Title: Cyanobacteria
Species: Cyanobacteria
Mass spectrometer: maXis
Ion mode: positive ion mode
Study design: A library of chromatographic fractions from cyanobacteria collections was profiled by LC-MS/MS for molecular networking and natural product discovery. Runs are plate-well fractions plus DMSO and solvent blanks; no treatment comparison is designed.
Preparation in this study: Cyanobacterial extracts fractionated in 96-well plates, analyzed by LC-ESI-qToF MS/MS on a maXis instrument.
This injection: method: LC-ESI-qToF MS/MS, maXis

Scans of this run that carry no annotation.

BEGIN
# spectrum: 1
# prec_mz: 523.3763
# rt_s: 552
Mass	Int.
521.356	8
521.207	6
520.590	8
520.463	7
520.327	6
514.891	6
505.348	8
504.311	6
465.315	17
458.290	18
457.283	41
456.289	30
455.290	100
451.262	7
449.197	6
419.214	7
413.195	6
406.188	6
397.217	6
362.250	6
305.110	6
246.153	8
233.112	8
231.148	6
229.165	6
227.200	6
207.134	6
206.111	6
203.109	7
203.083	6
195.109	6
193.088	6
191.101	9
163.055	6
156.846	7
135.117	7
END

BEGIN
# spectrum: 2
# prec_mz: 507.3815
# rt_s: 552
Mass	Int.
505.334	58
504.277	84
492.536	56
487.202	51
486.265	72
482.692	54
481.399	62
470.277	65
469.222	58
466.256	69
462.248	58
451.224	51
443.284	68
437.223	49
421.138	54
406.240	51
404.790	58
398.268	56
398.177	55
381.298	69
365.164	54
361.233	49
335.191	77
297.091	49
287.227	61
270.309	49
266.129	84
243.116	61
235.100	58
227.044	56
203.075	66
199.170	61
193.121	69
167.070	100
153.091	56
131.039	68
END

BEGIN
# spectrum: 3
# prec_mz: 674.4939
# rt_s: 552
Mass	Int.
672.383	38
671.946	40
671.429	62
661.472	39
646.854	35
644.423	34
595.385	32
562.253	41
532.408	32
531.371	32
524.351	60
504.378	52
503.377	100
502.842	36
454.280	33
436.296	45
434.806	41
429.265	40
400.903	38
397.235	32
378.292	58
365.198	31
363.175	40
359.224	40
352.170	35
336.274	34
305.208	31
264.269	42
263.122	36
247.137	38
223.074	31
191.081	39
175.954	38
151.143	34
147.081	34
107.976	42
END

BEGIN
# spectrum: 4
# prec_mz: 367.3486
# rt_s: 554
Mass	Int.
365.319	98
365.176	53
365.135	34
339.306	23
326.227	25
301.285	32
261.257	70
256.902	29
255.215	33
247.241	91
242.205	28
233.237	22
228.182	21
221.159	24
213.168	37
211.148	22
207.032	30
179.186	22
174.130	22
173.134	34
171.054	21
165.168	25
161.132	56
159.117	77
157.099	23
155.047	21
147.115	33
145.102	100
142.073	23
133.101	47
111.116	22
109.108	24
107.085	41
105.073	31
97.107	22
95.085	23
END

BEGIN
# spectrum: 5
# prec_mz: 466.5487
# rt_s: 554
Mass	Int.
464.312	55
463.304	41
451.355	45
449.253	63
445.376	41
434.765	78
433.306	47
433.256	49
431.379	65
426.342	38
425.340	100
424.231	62
423.319	60
407.285	44
399.285	47
385.197	53
377.229	74
376.238	49
375.213	33
347.238	58
330.908	67
329.191	59
283.169	53
273.185	55
258.890	54
249.256	45
249.062	54
243.284	56
235.839	49
225.127	56
214.247	50
178.874	46
163.156	55
END

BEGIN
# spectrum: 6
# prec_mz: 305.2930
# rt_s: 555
Mass	Int.
303.151	48
303.101	96
294.163	80
289.189	87
276.844	81
274.136	83
265.049	100
245.224	85
245.149	74
243.220	80
225.111	76
220.943	72
209.198	91
209.057	69
200.089	70
191.081	94
175.147	78
149.015	74
145.102	89
END

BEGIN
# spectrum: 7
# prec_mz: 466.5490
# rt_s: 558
Mass	Int.
465.014	35
464.349	41
464.288	74
463.783	37
450.768	46
433.799	47
428.374	39
415.293	35
377.221	45
375.324	38
375.222	100
359.198	38
351.324	35
341.249	44
340.254	51
339.248	72
309.131	35
305.280	97
303.279	53
299.029	34
293.192	39
291.271	41
277.132	35
275.152	39
266.967	45
259.104	35
235.201	37
221.084	38
190.133	43
189.095	35
179.184	42
171.098	56
169.046	71
144.964	43
135.119	37
97.101	34
END

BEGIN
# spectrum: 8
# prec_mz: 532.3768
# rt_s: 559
Mass	Int.
530.544	36
530.411	32
529.476	31
529.398	65
517.459	33
515.235	34
509.440	36
507.249	29
506.271	48
505.257	100
505.076	30
490.231	54
488.198	46
487.221	44
486.253	34
485.306	39
462.272	41
461.295	32
456.348	30
455.282	39
453.261	32
450.249	34
431.118	32
411.305	34
397.234	46
387.293	37
363.176	30
349.283	34
311.243	37
257.167	30
250.244	34
249.156	45
231.142	35
221.157	31
183.068	29
160.034	30
END

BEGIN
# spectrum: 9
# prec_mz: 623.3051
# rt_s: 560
Mass	Int.
621.505	20
621.409	48
621.257	27
620.436	17
620.390	28
606.275	26
605.276	23
593.262	19
574.252	35
573.250	59
564.259	27
551.261	23
549.239	17
548.243	20
546.255	39
545.257	100
533.222	20
517.254	17
514.224	17
504.233	19
503.241	42
477.221	26
476.226	26
475.207	26
460.220	27
456.918	20
453.166	22
422.244	31
316.233	25
213.159	21
191.051	17
189.057	20
186.133	17
165.063	19
133.106	18
95.085	23
END

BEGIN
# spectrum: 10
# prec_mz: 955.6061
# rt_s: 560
Mass	Int.
525.276	12
524.281	13
523.277	36
478.288	4
477.271	5
458.292	10
457.289	33
456.293	25
455.291	100
END

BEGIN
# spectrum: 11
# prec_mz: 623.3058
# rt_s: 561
Mass	Int.
621.441	37
621.420	27
621.408	25
621.359	28
621.277	23
620.469	23
620.386	22
620.307	21
608.310	16
606.277	22
605.278	24
604.499	18
574.241	22
573.259	25
564.260	21
548.240	26
547.299	37
546.253	19
545.363	18
545.259	100
535.273	28
521.259	19
520.237	17
502.490	23
489.252	18
486.203	16
477.232	16
475.205	30
459.225	16
422.236	17
407.227	21
361.245	16
314.280	16
269.264	19
237.161	21
179.074	19
END

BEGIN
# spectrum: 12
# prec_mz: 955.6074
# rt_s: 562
Mass	Int.
952.493	6
725.369	8
667.299	6
525.390	19
525.345	10
525.274	15
524.315	6
524.272	16
523.610	8
523.270	44
522.481	7
522.339	10
521.366	9
520.358	12
519.289	7
519.256	8
517.251	6
514.554	6
511.382	6
490.257	6
458.290	9
457.287	25
456.293	11
456.238	7
455.290	100
455.112	6
452.904	6
403.241	6
379.262	7
371.219	6
367.202	6
335.199	5
251.096	6
235.100	6
226.963	5
193.193	7
END
